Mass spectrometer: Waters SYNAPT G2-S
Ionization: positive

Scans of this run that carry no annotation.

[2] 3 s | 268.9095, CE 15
179.0376 100
212.8706 99
228.8908 76
230.8756 74
228.8972 62
261.0380 59
263.1216 59
246.9164 55
168.9257 52
192.8663 48

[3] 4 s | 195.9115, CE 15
136.9318 100
118.9177 79
156.9714 76
140.0697 54
139.9520 49
136.1121 46
138.9644 41

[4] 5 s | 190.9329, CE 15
107.0482 100
132.9053 46
135.0436 30
168.9238 30
150.9152 23
101.9396 17
108.0513 17

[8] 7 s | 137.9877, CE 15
120.0811 100

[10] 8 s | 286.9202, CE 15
209.8737 100
227.8822 29
250.8972 17
211.8713 12
212.8671 9
210.8744 8
210.8825 7
211.8793 7
147.1468 6
229.8765 5

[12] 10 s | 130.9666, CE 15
114.5308 100
108.5880 90
110.9395 79

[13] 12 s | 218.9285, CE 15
204.0825 100
150.9129 75
112.1090 68
154.9419 48
151.9229 45
136.9318 44
175.9369 31
132.9038 28
131.9189 27
161.8713 27

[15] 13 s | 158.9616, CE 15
116.0608 100
106.9910 49
156.0411 36

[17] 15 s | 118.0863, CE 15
110.2822 100
108.0516 64
107.0739 54

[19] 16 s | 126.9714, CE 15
104.2250 100
103.2145 83

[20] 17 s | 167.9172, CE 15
143.0157 100
109.9029 86

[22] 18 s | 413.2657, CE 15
249.8403 100
413.2679 85
249.0780 84
269.7892 71
311.8329 60
314.9166 60
148.8093 58
274.8600 55
290.7618 53
321.9588 51

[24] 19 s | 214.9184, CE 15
137.9824 100
101.9399 91
180.9917 80
131.9478 52
150.9158 45
193.9975 45
177.8407 45
116.9339 43
144.9682 36
148.9381 36

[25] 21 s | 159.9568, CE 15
103.0104 100

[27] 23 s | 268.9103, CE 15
132.9061 100
190.1658 98
177.9019 94
192.8759 87
208.8881 79
240.1016 72
225.9181 72
210.8828 72
259.7944 70
143.8532 68

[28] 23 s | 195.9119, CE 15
120.9544 100
100.9534 32
139.1447 24
118.9200 21
122.9700 17
135.9109 16
138.9526 16
120.9254 15

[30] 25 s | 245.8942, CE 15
150.9144 100
149.9054 90
132.9057 54
165.9229 53
130.9095 43
185.9067 36
149.9102 29
158.9317 23
127.9822 22
167.9182 21

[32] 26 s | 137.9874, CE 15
129.5509 100
106.2791 81
103.9442 74
117.9379 49
101.3418 40
124.3929 36
120.6165 30

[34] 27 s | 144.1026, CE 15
144.1045 100
120.8681 52
103.0525 23

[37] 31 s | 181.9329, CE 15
164.0321 100
140.0408 93
123.9584 85
104.9426 83
102.9417 81
164.8849 81
104.9470 72
101.1300 67
121.8846 56
137.9372 56

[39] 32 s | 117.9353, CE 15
109.8846 100

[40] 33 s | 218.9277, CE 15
108.9621 100
182.9628 47
109.9625 38
183.9626 26
139.9746 24
138.9736 20
184.9637 17
110.9621 17
128.9714 16
110.9575 14

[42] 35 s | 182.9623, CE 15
126.9725 100
168.0515 87
128.9522 70
100.9542 55
123.9985 55
140.9171 45
150.9639 43
160.9140 36
108.9624 28
117.9900 28

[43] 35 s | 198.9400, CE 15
112.9250 100
110.9586 98
108.9638 96
110.0749 81
127.9713 77
176.9686 77
158.9264 62
122.9651 53
140.9574 53
139.9731 47

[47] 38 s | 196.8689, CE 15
148.9170 100
191.9604 81
171.8721 79
118.9183 67
183.0547 67
180.8172 64
140.8935 63
120.9542 61
177.8338 52
179.0963 52

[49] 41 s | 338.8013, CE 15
138.0549 100
326.0788 36
182.0776 34
196.8699 32
132.0015 28
176.0384 27
220.0600 24
158.0488 23
270.0622 22
116.0728 20

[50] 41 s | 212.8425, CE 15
101.0103 100
161.0148 61
152.0136 58
138.0534 45

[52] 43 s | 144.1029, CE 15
144.1021 100
102.0553 2

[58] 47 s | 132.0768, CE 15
132.0798 100
114.0661 53
118.0495 45
108.0419 38
107.0509 37
119.0365 32

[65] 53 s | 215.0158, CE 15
118.9212 100
139.0037 80
140.0050 70
136.9310 63
158.0817 53
152.9286 39
171.0802 38
159.0834 37
144.0303 35
147.0691 33

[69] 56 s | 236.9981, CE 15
196.0993 100
110.0358 82
126.0329 41
132.0844 41
190.1239 41
153.9118 29
151.0612 28
130.0286 26
195.0789 25
126.0660 22

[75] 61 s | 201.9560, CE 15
158.1263 100
186.0775 72
143.9708 60
133.0515 48
126.0108 44
153.0608 44
102.9416 42
170.0605 42
173.0950 42
105.0434 42

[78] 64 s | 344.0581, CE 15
215.0153 100
136.9302 93
152.0281 90
136.9337 83
224.9386 82
340.1597 82
344.0542 72
179.9508 69
125.0096 67
112.9807 61

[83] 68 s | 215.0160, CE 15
203.0277 100
136.9311 96
136.0740 84
123.0550 47
197.0882 41
136.0387 35
203.0189 30
106.0642 26
138.0544 23
119.0575 22

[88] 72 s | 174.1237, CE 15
144.0806 100
120.0449 91
136.9336 89
118.9206 77
162.1163 71
120.0562 50
132.9562 46
110.8766 41
130.0656 38
129.1132 34

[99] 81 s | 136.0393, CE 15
110.0210 100
120.0219 83
116.6043 78

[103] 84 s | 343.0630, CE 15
167.0323 100
225.9935 88
255.9330 84
139.0257 79
211.0098 79
136.9309 78
168.1079 65
110.0716 65
181.9735 62
173.0678 57

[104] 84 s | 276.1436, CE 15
122.0925 100
228.9406 81
217.0951 80
191.0143 72
120.0801 68
234.0095 63
232.0985 59
195.0192 58
218.9656 58
191.9968 56

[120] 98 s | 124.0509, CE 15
109.0296 100

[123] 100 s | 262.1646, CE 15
262.1622 100
206.9602 52
221.0002 50
161.0613 49
171.0804 47
144.1013 45
166.0745 45
202.0544 43
216.1058 41
177.9949 37

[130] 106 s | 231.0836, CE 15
107.0485 100
150.0559 69
131.0634 35
146.0603 33
174.0799 30
121.0282 29
123.0646 27
108.0822 26
159.0681 26
170.0599 25

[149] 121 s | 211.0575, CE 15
154.0606 100
114.0907 83
157.1004 74
134.0823 68
153.0730 68
167.0925 67
147.0913 66
121.0750 64
126.0621 63
110.0976 59

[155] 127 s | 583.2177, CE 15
407.1882 100
583.2183 23
349.1838 23
408.1892 11
393.1069 7
409.1920 6
408.1995 5
136.0762 2

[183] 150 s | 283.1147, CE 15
283.1137 100
194.1196 12
119.0871 11
111.0266 11
204.9812 10
163.0748 9
147.9814 9
159.0899 8
151.0463 7
235.0242 7

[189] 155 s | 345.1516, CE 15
176.0036 100
212.0692 80
132.0577 69
204.0378 69
179.0729 68
152.1615 66
128.0607 65
155.0872 61
175.0045 61
255.0921 61

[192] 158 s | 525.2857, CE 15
525.2859 100
183.0807 1

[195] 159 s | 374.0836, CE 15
374.0838 100
267.0858 34
103.0570 33
155.0898 31
163.0758 30
347.1815 29
181.0108 28
294.2684 26
172.0868 24
317.9413 23

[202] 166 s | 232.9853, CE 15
107.0507 100
177.1269 100
119.0840 81
105.0677 61
127.0556 56
131.0879 55
170.1127 52
221.7720 51
147.0797 44
205.0648 44

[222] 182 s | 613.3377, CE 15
613.3380 100
596.6399 1

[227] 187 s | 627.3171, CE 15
627.3171 100
569.3119 23
570.3157 7
189.0553 1
571.3225 1

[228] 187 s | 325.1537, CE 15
209.8725 100
227.8853 44
165.0733 28
156.0868 18
197.9998 16
129.0680 15
166.0054 15
213.0619 15
122.0647 13
219.0821 13

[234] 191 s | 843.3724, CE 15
843.3704 100
805.3539 7
836.6202 7
839.3640 6
836.3676 6
678.3213 6
832.6122 5
819.4749 5
839.8683 5
159.0933 4

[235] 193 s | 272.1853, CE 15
217.0232 100
104.0490 88
152.0353 88
115.0552 75
189.0009 73
175.0818 57
135.9814 55
137.9629 55
124.0355 54
162.0928 54

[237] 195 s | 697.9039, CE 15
645.2804 100
688.8982 88
683.9063 87
689.3065 85
672.2670 70
679.0955 70
673.4008 68
120.0811 64
286.1338 63
621.6308 63

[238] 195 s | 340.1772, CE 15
340.1787 100
138.0789 95
321.9577 65
109.0310 59
228.0684 53
233.8352 51
252.0289 46
310.9274 44
209.0813 40
225.0792 40

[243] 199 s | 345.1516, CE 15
345.1513 100
139.1120 22
185.1153 10
144.1027 8
121.1033 7
121.0993 6
140.1160 6
128.0604 4
187.0760 4
228.1121 4

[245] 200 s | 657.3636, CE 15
176.0715 100
359.9134 68
352.1042 52
390.3649 51
657.3652 45
311.0999 40
432.7099 36
157.9966 33
343.1591 32
456.0650 32

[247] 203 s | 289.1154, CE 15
289.1123 100
202.0836 86
273.0244 70
131.0529 64
222.1274 64
161.0622 55
286.0347 53
107.0871 50
147.0696 50
213.9470 50

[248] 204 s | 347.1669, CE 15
258.1963 100
207.1102 85
243.0788 81
133.9858 74
347.1643 66
286.2774 65
310.0659 65
132.0129 63
103.0546 58
243.1260 56

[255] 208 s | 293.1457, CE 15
161.9761 100
162.9838 52
133.9815 47
163.9910 39
211.0763 37
179.9863 32
107.9652 31
206.0030 26
145.9828 23
191.9860 20

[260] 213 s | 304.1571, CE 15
161.0289 100
225.8768 83
131.0879 72
207.8759 72
132.0815 70
134.0595 53
170.0607 52
239.0370 52
239.1106 52
231.2213 48

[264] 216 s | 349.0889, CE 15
205.0203 100
247.8025 96
295.1679 80
207.1154 71
251.0601 62
202.0220 56
267.1717 56
117.0685 54
331.1689 52
199.0355 50

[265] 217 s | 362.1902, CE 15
362.1872 100
210.0185 87
107.0871 71
180.9103 64
159.1145 63
309.1249 62
188.9707 57
287.8416 57
347.1828 54
161.0245 52

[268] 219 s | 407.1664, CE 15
235.1671 100
203.9373 64
232.0979 50
232.1340 49
231.0961 48
147.0797 45
348.1001 42
151.0417 39
346.8242 39
304.1937 37

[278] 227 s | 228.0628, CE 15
187.0089 100
157.9826 53
159.9960 52
130.0673 31
189.0256 22
127.0556 22
171.0785 21
155.0485 21
139.0549 19
129.1620 16

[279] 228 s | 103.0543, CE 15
103.0552 100

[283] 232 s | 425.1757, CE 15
249.1455 100
425.1765 57
207.1019 30
189.0909 29
249.1105 23
203.9889 21
199.0220 20
115.0531 18
337.3230 17
344.0112 16

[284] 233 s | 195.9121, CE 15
152.0602 100
114.9299 98
156.0118 54
156.9762 51
151.0558 49
113.9372 48
132.9614 46
161.1491 38
179.0816 38
181.0627 37

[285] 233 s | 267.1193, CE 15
161.0356 100
178.0793 71
105.0728 68
253.1436 64
157.1003 64
110.0612 62
141.0690 61
203.1064 61
236.7300 55
131.0865 52

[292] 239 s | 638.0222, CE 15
232.0938 100
613.3767 96
145.0623 94
214.0809 94
543.3157 84
285.1536 50
159.1140 48
613.3649 47
369.2120 42
223.1056 41

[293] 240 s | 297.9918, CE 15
136.9315 100
203.0316 77
132.0132 74
251.0711 74
173.1194 64
115.0551 63
197.1354 60
251.1078 56
148.9692 53
249.0576 52

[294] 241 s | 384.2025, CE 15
260.9167 100
324.2114 97
384.1985 91
287.0806 82
105.0697 80
121.1017 72
297.9934 69
136.0781 67
208.0702 64
155.0588 62

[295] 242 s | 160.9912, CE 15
117.0706 100
119.9994 76
142.0842 60
116.0605 45

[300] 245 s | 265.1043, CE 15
197.0829 100
147.0446 96
265.1053 95
135.0453 86
109.0787 80
132.9018 78
120.0789 75
153.0228 75
145.1012 73
144.0947 73

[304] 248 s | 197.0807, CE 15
139.0396 100
134.0956 100
154.0617 91
119.0713 81
152.0472 70
141.0677 63
154.0739 63
197.0836 63
151.0738 59
119.9899 57

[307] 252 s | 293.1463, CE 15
169.0579 100
293.1443 92
114.0811 58
145.0503 55
192.1021 49
248.1244 46
102.1361 34
170.0272 34
121.0785 32
197.8627 30

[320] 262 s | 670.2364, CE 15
280.0807 100
465.2211 83
327.0161 74
130.0503 69
280.0870 65
310.1176 63
517.1866 58
229.0967 53
486.5888 53
455.2680 52

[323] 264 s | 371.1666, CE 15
151.0722 100
261.3061 89
223.0269 74
171.2114 73
135.0448 71
217.0876 68
288.8215 66
193.1190 61
221.0663 60
306.9958 58

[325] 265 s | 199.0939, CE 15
115.0549 100
128.0643 29
141.0691 25
130.0765 23
156.1253 19
132.0577 18
152.0608 18
159.9946 17
123.0559 16
132.9749 16

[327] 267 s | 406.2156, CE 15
406.2148 100
247.2533 18
302.8483 16
100.1273 13
233.1509 12
236.9798 12
236.9859 11
252.0122 11
249.2634 10
145.0566 10

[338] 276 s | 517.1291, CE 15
243.1029 100
244.1054 36
250.0610 30
265.0822 28
183.0813 14
266.0854 10
343.1310 7
372.1365 7
443.1130 6
345.1622 6

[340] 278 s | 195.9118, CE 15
180.0821 100
153.0881 59
117.9356 45
181.0672 41
149.9155 34
147.0799 27
114.9898 26
128.9333 26
169.0625 24

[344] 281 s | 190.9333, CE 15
135.0456 100
102.0478 61
144.0815 58
130.0789 45
148.0865 40
105.0724 36
165.0683 33
107.0472 32
148.0911 29
112.9685 29

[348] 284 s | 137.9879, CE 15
114.6571 100
115.0542 67
121.0112 67

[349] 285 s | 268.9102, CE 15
170.9339 100
132.9058 75
129.0674 67
121.9823 64
191.0019 59
188.8145 58
134.1028 57
210.0302 54
225.0885 54
149.9107 53

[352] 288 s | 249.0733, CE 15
149.9073 100
132.9034 69
167.9171 50
190.9342 24
150.9161 22
150.9071 22
151.9054 18
147.0112 13
161.0616 10
151.9241 9

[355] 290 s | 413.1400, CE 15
237.1089 100
249.8331 55
152.0558 52
241.0871 47
175.0761 36
285.9969 35
118.0748 34
169.0946 34
191.9545 29
252.9934 27

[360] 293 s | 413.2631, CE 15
241.0869 100
205.8597 71
302.1466 67
349.9751 64
355.0605 62
337.0710 59
332.7628 57
222.8906 53
287.1288 52
239.1547 51

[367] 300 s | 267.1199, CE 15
267.1191 100
168.0805 24
166.9408 18
156.8940 15
265.0935 13
130.0742 12
224.8159 12
207.0141 11
141.0682 11
215.2641 11

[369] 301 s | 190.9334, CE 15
121.0647 100
149.0590 58
158.1122 56
121.0988 54
163.1141 48
131.0411 46
111.9681 44
132.9025 40
170.9576 38
147.1169 38

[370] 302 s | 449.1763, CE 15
274.1427 100
189.0545 96
161.0593 17
171.0453 16
123.0444 14
133.0651 13
275.1534 12
449.1791 11
152.1074 10
275.1435 8

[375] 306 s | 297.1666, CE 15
122.0339 100
176.9068 89
201.0598 89
214.9171 85
166.9352 83
168.9333 78
223.0650 72
172.8900 69
148.9223 66
156.0950 64

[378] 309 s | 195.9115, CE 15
152.0633 100
130.1450 73
158.9690 62
113.9629 59
128.0480 52
142.9043 50
146.0198 50
155.9730 45
108.0821 41
120.9548 41

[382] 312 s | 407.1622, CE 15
233.0267 100
131.0518 22
144.0561 17
115.0543 11
235.0448 10
235.0253 10
147.0428 10
159.0448 8
192.2155 7
131.0460 7

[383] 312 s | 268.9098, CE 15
199.1001 100
197.0630 88
132.9050 73
128.0605 65
150.9138 56
108.9937 49
128.0653 47
130.0502 46
175.9012 45
222.0684 39

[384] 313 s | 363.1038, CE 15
217.9092 100
226.8000 78
248.8303 78
175.9921 76
186.0905 75
196.9863 71
206.0619 69
318.1002 69
123.0118 67
238.8269 65

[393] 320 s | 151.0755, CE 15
123.0812 100
151.0717 54
116.9740 52
127.0528 41
108.0461 34
108.0530 31
137.9355 25

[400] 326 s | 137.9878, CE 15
115.0585 100
115.0537 28

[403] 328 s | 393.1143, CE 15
217.0813 100
168.9289 35
211.1057 32
270.2742 32
196.9928 31
188.1176 31
200.7737 31
141.9976 29
185.1527 29
283.1540 29

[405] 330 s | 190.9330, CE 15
135.0451 100
145.1026 75
175.1446 63
152.0700 57
126.0860 39
105.0697 37
103.0535 33
135.0627 33
114.9593 27

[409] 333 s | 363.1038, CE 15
131.0906 100
162.0665 95
217.8619 78
282.0805 65
289.8385 65
159.1157 58
231.0918 57
133.0650 52
208.0922 51
211.1324 51

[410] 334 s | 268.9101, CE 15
148.9226 100
225.1195 31
114.9571 29
185.0650 29
196.0812 28
205.1550 28
115.1304 27
169.0156 27
187.0385 27
211.9340 27

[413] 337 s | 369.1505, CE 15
195.1345 100
367.2929 41
236.8328 40
119.0180 30
307.2656 29
168.0807 28
113.0616 28
195.8681 27
158.9961 26
193.1221 24

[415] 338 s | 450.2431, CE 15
276.1593 100
123.0446 59
277.1643 25
450.2491 23
203.0707 20
277.1790 15
277.1373 10
138.0909 10
395.0326 8
219.0518 7

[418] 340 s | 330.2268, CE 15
109.1024 100
287.2004 75
250.8320 64
330.2231 51
176.1086 47
181.1002 47
251.0071 47
229.8683 45
180.0897 42
228.0981 42

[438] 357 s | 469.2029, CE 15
293.1722 100
213.0895 38
297.1071 26
345.1805 23
294.1753 16
181.0644 16
235.0731 14
153.0714 11
295.1885 10
213.0967 8

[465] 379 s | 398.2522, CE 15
245.0338 100
157.1041 91
103.0540 85
199.1145 73
181.1170 72
198.0896 72
141.0725 67
276.0839 62
147.0802 60
150.9803 58

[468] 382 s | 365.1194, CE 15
203.0709 100
143.0499 80
105.0686 61
204.0726 61
213.9710 60
298.0479 57
156.0147 47
327.0502 41
325.0458 40
144.0920 38

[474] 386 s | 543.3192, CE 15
501.2421 100
371.1782 71
271.0688 69
502.2410 67
105.0688 67
367.1163 59
514.3707 51
140.0698 49
240.1181 49
502.2222 49

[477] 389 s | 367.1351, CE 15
203.0734 100
137.0618 81
288.1558 81
215.0506 77
160.0548 72
203.9899 62
329.9450 59
145.1006 55
105.0709 46
115.0561 45

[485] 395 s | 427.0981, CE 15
251.1038 100
167.0856 86
165.0702 20
120.0807 13
168.0892 13
203.1064 13
252.1076 12
152.0613 9
165.0882 8
166.0827 8

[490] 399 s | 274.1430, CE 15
107.0848 100
105.0712 89
116.0584 85
187.1086 79
191.9422 74
133.0505 66
119.0870 66
184.0765 65
131.0013 63
150.0892 63

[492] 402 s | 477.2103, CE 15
202.9614 100
220.9725 97
251.1205 42
300.1577 34
169.0666 33
303.1898 26
459.2058 25
251.1263 23
305.1682 21
222.9126 20

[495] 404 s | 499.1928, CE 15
499.1940 100
151.0745 83
191.1072 56
371.0750 55
328.0824 55
373.0688 45
329.0901 40
369.0592 35
163.1160 30
255.1149 29

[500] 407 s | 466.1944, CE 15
291.1534 100
167.0863 82
291.1315 81
291.1951 73
259.8436 72
189.0345 68
107.0847 68
334.1490 67
279.2343 64
263.1344 61

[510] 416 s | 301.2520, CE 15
119.0860 100
115.0554 93
167.0866 80
272.0634 78
105.0692 77
236.1425 71
211.0462 65
160.0880 59
201.0531 59
147.1391 55

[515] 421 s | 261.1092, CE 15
105.0693 100
130.0796 85
203.1406 73
248.0505 69
219.1856 69
129.0555 68
132.0514 63
157.0977 53
161.0745 53
134.0471 50

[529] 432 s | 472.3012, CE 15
472.2979 100
300.1546 69
308.3483 67
279.9764 61
311.0221 56
158.9168 53
204.1091 42
135.1140 33
211.0672 29
129.9918 28
